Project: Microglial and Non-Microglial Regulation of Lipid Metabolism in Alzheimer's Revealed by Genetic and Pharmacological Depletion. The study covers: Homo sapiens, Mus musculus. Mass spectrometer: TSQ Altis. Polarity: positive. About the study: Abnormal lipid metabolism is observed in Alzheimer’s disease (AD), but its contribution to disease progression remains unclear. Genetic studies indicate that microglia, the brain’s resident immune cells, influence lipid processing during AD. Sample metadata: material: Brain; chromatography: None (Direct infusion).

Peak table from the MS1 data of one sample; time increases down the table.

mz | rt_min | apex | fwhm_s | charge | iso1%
658.8 | 6.26 | 5.1e5 | 6 | - | -
838.3 | 6.26 | 4.9e5 | 6 | - | -
952.8 | 6.26 | 4.3e5 | 11 | - | -
872.2 | 6.26 | 4.2e5 | 7 | - | -
950.6 | 6.26 | 4.2e5 | 38 | - | -
731.9 | 6.26 | 4.1e5 | 14 | - | -
959.1 | 6.26 | 4.1e5 | 12 | - | -
935.7 | 6.26 | 4.1e5 | 18 | - | -
859.7 | 6.27 | 4.7e5 | 12 | - | -
979.6 | 6.27 | 4.0e5 | 34 | - | -
932.1 | 6.29 | 3.9e5 | 23 | - | -
864.9 | 6.29 | 3.9e5 | 15 | - | -
801.8 | 6.30 | 4.9e5 | 10 | - | -
708.7 | 6.30 | 4.5e5 | 19 | - | -
980.5 | 6.30 | 4.5e5 | 87 | - | -
901.4 | 6.30 | 4.4e5 | 29 | - | -
628.6 | 6.30 | 4.2e5 | 14 | - | -
847.7 | 6.31 | 4.8e5 | 18 | - | -
762.3 | 6.31 | 4.6e5 | 10 | - | -
925.4 | 6.31 | 4.4e5 | 60 | - | -
646.2 | 6.31 | 4.2e5 | 20 | - | -
728.6 | 6.31 | 3.9e5 | 19 | - | -
717.0 | 6.33 | 4.6e5 | 12 | - | -
919.9 | 6.33 | 4.3e5 | 14 | - | -
951.6 | 6.33 | 4.3e5 | 18 | - | -
617.8 | 6.33 | 4.3e5 | 9 | - | -
663.7 | 6.34 | 4.8e5 | 14 | - | -
890.3 | 6.34 | 4.7e5 | 15 | - | -
901.8 | 6.34 | 4.4e5 | 30 | - | -
873.9 | 6.34 | 4.4e5 | 11 | - | -
922.8 | 6.34 | 4.2e5 | 14 | - | -
715.0 | 6.34 | 4.0e5 | 6 | - | -
631.2 | 6.35 | 7.4e5 | 7 | - | -
670.0 | 6.35 | 5.2e5 | 5 | - | -
936.7 | 6.35 | 5.0e5 | 10 | 1 | 95
866.1 | 6.35 | 4.8e5 | 6 | - | -
974.9 | 6.35 | 3.8e5 | 10 | - | -
635.9 | 6.35 | 3.8e5 | 10 | - | -
911.7 | 6.37 | 4.8e5 | 23 | - | -
928.3 | 6.37 | 4.3e5 | 39 | - | -
917.4 | 6.37 | 4.3e5 | 48 | - | -
945.0 | 6.37 | 4.3e5 | 7 | - | -
606.7 | 6.37 | 4.1e5 | 18 | - | -
952.0 | 6.37 | 4.0e5 | 21 | - | -
709.1 | 6.37 | 3.8e5 | 6 | - | -
747.2 | 6.38 | 5.1e5 | 11 | - | -
943.1 | 6.38 | 4.4e5 | 13 | 1 | 85
952.8 | 6.38 | 4.1e5 | 18 | - | -
970.7 | 6.38 | 4.1e5 | 13 | - | -
745.4 | 6.39 | 5.7e5 | 330 | - | -
673.4 | 6.39 | 5.6e5 | 56 | - | -
857.7 | 6.39 | 4.9e5 | 13 | - | -
621.5 | 6.39 | 3.9e5 | 7 | - | -
993.6 | 6.41 | 4.8e5 | 29 | - | -
651.0 | 6.41 | 4.7e5 | 7 | - | -
638.6 | 6.41 | 4.7e5 | 6 | 1 | 54
655.7 | 6.42 | 4.8e5 | 6 | - | -
971.8 | 6.42 | 4.5e5 | 29 | 1 | 79
929.3 | 6.42 | 4.3e5 | 6 | - | -
842.8 | 6.42 | 3.8e5 | 17 | 1 | 79
609.2 | 6.43 | 6.1e5 | 17 | - | -
914.1 | 6.43 | 5.3e5 | 18 | - | -
674.6 | 6.43 | 5.2e5 | 32 | - | -
600.9 | 6.43 | 5.2e5 | 6 | - | -
954.4 | 6.43 | 4.2e5 | 18 | - | -
975.5 | 6.43 | 4.1e5 | 12 | - | -
996.4 | 6.43 | 4.1e5 | 31 | - | -
655.4 | 6.45 | 6.3e5 | 47 | - | -
763.2 | 6.45 | 5.9e5 | 16 | - | -
623.0 | 6.45 | 5.6e5 | 10 | - | -
611.0 | 6.45 | 5.1e5 | 26 | - | -
665.8 | 6.45 | 3.9e5 | 13 | - | -
679.6 | 6.46 | 6.9e5 | 8 | - | -
898.4 | 6.46 | 6.7e5 | 26 | - | -
858.6 | 6.46 | 5.6e5 | 28 | - | -
677.5 | 6.46 | 5.4e5 | 60 | - | -
661.0 | 6.46 | 4.7e5 | 6 | 1 | 60
704.0 | 6.46 | 4.5e5 | 47 | - | -
634.4 | 6.46 | 4.3e5 | 56 | - | -
894.7 | 6.46 | 4.2e5 | 8 | - | -
679.3 | 6.47 | 8.1e5 | 25 | - | -
944.6 | 6.47 | 5.5e5 | 15 | - | -
890.7 | 6.47 | 4.6e5 | 26 | - | -
868.1 | 6.47 | 4.5e5 | 4 | - | -
874.8 | 6.47 | 4.4e5 | 21 | - | -
618.4 | 6.47 | 4.3e5 | 32 | - | -
896.0 | 6.47 | 4.3e5 | 10 | - | -
916.8 | 6.47 | 4.1e5 | 23 | 1 | 90
990.4 | 6.47 | 4.0e5 | 28 | - | -
909.8 | 6.47 | 4.0e5 | 12 | 1 | 89
861.5 | 6.49 | 5.3e5 | 40 | - | -
918.7 | 6.49 | 5.1e5 | 6 | - | -
942.7 | 6.49 | 4.9e5 | 10 | - | -
645.4 | 6.49 | 4.8e5 | 36 | - | -
903.3 | 6.49 | 4.5e5 | 33 | - | -
984.5 | 6.49 | 4.4e5 | 31 | - | -
961.1 | 6.49 | 4.3e5 | 25 | - | -
688.3 | 6.49 | 4.2e5 | 71 | - | -
711.1 | 6.50 | 5.3e5 | 6 | - | -
625.1 | 6.50 | 5.1e5 | 5 | 1 | 61
